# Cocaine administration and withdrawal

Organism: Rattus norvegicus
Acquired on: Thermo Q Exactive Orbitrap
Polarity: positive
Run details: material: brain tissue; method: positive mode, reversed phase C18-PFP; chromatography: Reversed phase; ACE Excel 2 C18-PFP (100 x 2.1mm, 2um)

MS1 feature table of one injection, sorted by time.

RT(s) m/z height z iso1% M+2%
53 251.2 3.3e4 - - -
53 764.7 1.0e5 1 26 6
53 683.2 5.3e4 - - -
53 89.3 3.5e4 - - -
54 267.1 7.2e4 1 21 -
54 180.2 5.0e4 - - -
54 648.7 4.1e4 - - -
54 249.2 6.2e4 1 23 -
54 143.2 5.5e4 - - -
55 416.9 8.6e4 1 14 7
55 192.1 4.4e4 - - -
55 224.1 3.7e4 - - -
55 194.1 3.2e4 - - -
55 212.1 3.0e4 - - -
55 391.1 2.9e4 - - -
55 186.1 1.1e5 - - -
55 257.1 9.1e4 1 19 -
55 416.7 7.9e4 1 15 8
55 434.0 7.3e4 1 22 -
55 141.1 5.5e4 - - -
55 256.2 3.7e4 - - -
55 183.1 2.9e4 - - -
56 130.6 1.1e5 - - -
56 154.1 4.8e4 - - -
56 456.0 3.3e4 1 43 17
57 178.0 1.0e5 - - -
57 209.1 9.2e4 - - -
57 534.0 4.9e4 1 44 -
57 285.7 5.2e4 - - -
57 177.2 3.2e4 - - -
57 251.8 2.7e4 - - -
57 215.7 4.8e4 - - -
58 486.9 7.1e4 1 30 -
58 360.8 5.6e4 - - -
58 179.0 5.1e4 - - -
58 360.1 4.6e4 - - -
58 233.1 3.7e4 - - -
58 158.5 3.7e4 - - -
58 318.9 4.2e4 - - -
59 311.9 5.5e4 1 27 -
